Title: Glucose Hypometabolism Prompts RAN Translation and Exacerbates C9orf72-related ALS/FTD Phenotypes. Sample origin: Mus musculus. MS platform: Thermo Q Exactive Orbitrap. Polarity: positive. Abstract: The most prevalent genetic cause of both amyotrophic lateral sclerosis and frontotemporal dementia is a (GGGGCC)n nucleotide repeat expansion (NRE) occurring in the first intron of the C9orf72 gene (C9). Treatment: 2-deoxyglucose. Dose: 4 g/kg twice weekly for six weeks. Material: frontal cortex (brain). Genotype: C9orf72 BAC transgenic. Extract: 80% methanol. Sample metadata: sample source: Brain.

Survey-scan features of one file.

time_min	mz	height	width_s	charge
14.10	203.150	1.0e5	24	-
14.12	116.070	5.1e5	23	1
14.12	238.037	4.4e5	12	1
14.12	115.086	2.0e5	30	-
14.14	193.143	7.2e4	99	-
14.16	590.088	8.0e4	13	-
14.18	324.092	4.4e4	15	-
14.18	210.169	3.4e4	300	-
14.20	195.122	2.3e5	81	-
14.20	145.108	1.2e5	34	-
14.20	138.066	3.2e4	329	-
14.20	152.099	3.0e4	148	-
14.22	336.139	2.0e5	13	1
14.22	363.150	9.4e4	13	-
14.22	452.150	5.9e4	15	-
14.22	158.044	5.7e4	13	-
14.22	259.092	4.0e4	13	-
14.22	161.121	3.8e4	9	-
14.22	243.026	3.4e4	10	-
14.22	70.128	3.3e4	5	-
14.24	349.061	8.0e4	13	-
14.24	451.166	5.1e4	14	-
14.24	609.187	3.6e4	6	-
14.24	366.150	3.3e4	11	-
14.27	343.053	3.3e5	11	1
14.27	287.087	1.3e5	11	-
14.27	475.202	8.1e4	11	-
14.27	155.118	6.7e4	290	-
14.27	212.086	4.6e4	35	-
14.27	212.104	4.1e4	20	-
14.27	447.038	3.4e4	15	-
14.27	269.076	3.2e4	11	-
14.29	538.166	2.8e5	13	1
14.29	408.160	2.7e5	14	1
14.29	667.081	1.1e5	14	1
14.29	322.123	8.2e4	13	-
14.29	212.149	6.9e4	73	-
14.29	612.180	5.2e4	15	-
14.29	378.186	4.9e4	13	-
14.29	172.133	4.6e4	355	-
14.29	516.185	3.1e4	11	-
14.29	173.128	3.1e4	53	-
14.31	212.084	4.9e4	41	-
14.31	165.113	4.7e4	294	-
14.31	250.050	4.5e4	19	-
14.31	350.155	3.6e4	11	-
14.31	184.096	3.5e4	313	-
14.31	234.133	3.4e4	159	-
14.33	372.044	3.9e5	13	1
14.33	377.000	1.4e5	13	-
14.33	372.215	7.2e4	14	-
14.33	710.077	3.4e4	38	-
14.35	245.076	7.0e4	14	-
14.35	183.110	6.8e4	17	-
14.35	212.105	4.0e4	17	-
14.37	263.087	3.8e5	13	1
14.37	285.069	3.2e4	12	-
14.39	218.149	1.2e5	14	-
14.39	162.125	9.2e4	17	-
14.39	72.081	9.1e4	27	-
14.41	161.123	7.2e4	12	-
14.44	161.135	8.3e4	10	-
14.46	151.096	4.0e5	329	-
14.46	249.071	2.6e5	13	1
14.46	168.123	2.2e5	254	-
14.46	271.053	3.6e4	13	-
14.48	291.081	8.6e4	13	-
14.50	308.019	5.1e4	12	-
14.50	313.063	4.9e4	12	-
14.52	188.128	3.3e4	322	-
14.59	466.012	1.0e5	16	-
14.59	140.081	3.3e4	317	-
14.61	606.083	2.4e5	12	1
14.61	152.056	3.9e4	21	-
14.63	142.938	9.2e4	13	-
14.63	212.105	3.4e4	7	-
14.65	338.029	4.0e5	12	1
14.65	183.965	9.8e4	13	-
14.65	164.920	4.6e4	16	-
14.65	360.011	4.4e4	13	-
14.65	262.887	3.2e4	9	-
14.68	277.031	3.8e4	18	-
14.68	259.021	3.1e4	16	-
14.74	150.055	5.5e4	322	-
14.74	181.097	3.2e4	327	-
14.79	174.123	4.3e4	18	-
14.81	689.120	3.1e4	12	-
14.87	325.160	4.7e4	17	-
14.90	158.103	4.9e4	33	-
14.92	247.151	4.3e4	16	-
14.94	147.106	8.5e4	8	-
14.94	527.033	4.8e4	14	-
14.96	364.200	6.2e4	13	2
14.96	246.155	6.2e4	18	-
14.96	170.081	4.5e4	357	-
14.96	252.647	4.3e4	14	-
14.98	232.165	2.3e5	14	1
14.98	191.076	1.3e5	13	-
14.98	225.071	3.4e4	253	-
15.01	163.126	4.2e4	83	-
15.03	358.200	4.4e5	12	1
15.03	129.102	1.8e5	19	-
15.03	84.081	1.4e5	24	-
15.03	169.094	9.5e4	17	-
15.03	119.089	9.2e4	352	-
15.03	322.184	6.7e4	16	-
15.03	270.147	5.0e4	84	-
15.03	92.070	4.2e4	174	-
15.03	406.145	3.5e4	19	-
15.05	360.068	8.0e4	10	-
15.05	74.071	7.2e4	45	-
15.05	157.080	5.2e4	39	-
15.05	212.105	3.9e4	36	-
15.07	112.075	5.3e4	357	-
15.07	136.087	3.6e4	253	-
15.09	276.152	6.7e4	22	-
15.09	290.268	4.7e4	364	-
15.11	88.112	7.5e4	341	-
15.11	294.663	3.9e4	28	-
15.13	222.054	2.9e5	291	1
15.13	250.050	7.4e4	20	-
15.15	306.075	9.4e4	13	-
15.15	127.050	4.9e4	368	-
15.15	199.038	4.3e4	268	-
15.15	252.971	4.1e4	20	-
15.15	256.042	3.6e4	14	-
15.18	236.998	2.7e5	23	-
15.18	165.051	1.6e5	283	-
15.18	316.051	1.2e5	20	1
15.18	200.023	5.2e4	204	-
15.18	230.990	4.6e4	14	-
15.18	210.060	4.3e4	17	-
15.18	297.056	3.9e4	22	-
15.20	140.001	4.9e4	195	-
15.24	163.126	4.1e4	60	-
15.24	212.085	3.7e4	55	-
15.24	258.979	3.1e4	41	-
15.24	214.180	3.1e4	287	-
15.26	142.122	2.4e5	472	-
15.26	172.096	3.9e4	327	-
15.33	155.081	7.6e4	358	-
15.37	424.101	3.5e5	13	1
15.37	143.081	6.8e4	358	-
15.37	446.083	4.8e4	14	-
15.37	213.159	3.8e4	326	-
15.37	710.220	3.4e4	13	-
15.39	135.055	5.1e4	364	-
15.39	117.077	4.4e4	30	-
15.39	165.136	3.7e4	305	-
15.41	175.110	2.6e5	16	-
15.43	175.108	1.0e5	10	-
15.45	98.060	3.5e4	318	-
15.47	486.062	8.1e4	15	-
15.47	327.007	8.1e4	357	-
15.52	70.065	4.4e4	29	-
15.54	175.111	3.6e5	18	-
15.54	158.092	3.3e5	25	1
15.54	130.589	2.1e5	8	-
15.54	260.171	1.7e5	22	1
15.54	386.206	1.6e5	19	1
15.54	122.076	1.5e5	8	-
15.54	175.129	1.3e5	25	-
15.54	175.134	4.7e4	10	-
15.54	157.108	3.7e4	22	-
15.56	130.097	2.6e5	31	-
15.56	197.100	2.4e5	20	-
15.56	219.082	6.7e4	22	-
15.58	175.125	2.3e5	23	-
15.58	640.044	4.4e4	16	-
15.60	152.070	1.0e5	350	-
15.60	161.071	4.6e4	308	-
15.60	177.119	4.5e4	25	-
15.62	163.140	4.3e4	205	-
15.62	175.136	3.0e4	17	-
15.64	340.018	2.6e5	14	1
15.64	322.992	4.8e4	14	-
15.64	165.066	3.2e4	329	-
15.64	165.102	3.2e4	239	-
15.66	344.974	5.3e4	15	-
15.66	152.047	3.0e4	302	-
15.68	710.077	3.0e4	17	-
15.71	131.118	3.8e4	253	-
15.73	169.097	5.1e4	143	-
15.73	125.107	4.5e4	329	-
15.75	189.134	2.0e5	27	1
15.75	126.102	3.7e4	286	-
15.81	152.081	3.7e4	258	-
15.86	341.002	8.8e4	17	-
15.90	358.029	7.0e4	18	-
15.94	134.071	4.5e4	327	-
15.96	127.098	7.2e4	33	-
15.99	173.103	4.5e4	42	-
16.01	116.082	1.1e5	47	-
16.03	406.145	5.4e4	13	-
16.07	183.974	5.6e4	121	-
16.10	598.067	3.6e4	16	-
16.14	114.055	7.4e4	353	-
16.16	222.005	4.7e4	118	-
16.16	523.997	3.3e4	40	-
16.18	124.039	8.7e4	357	-
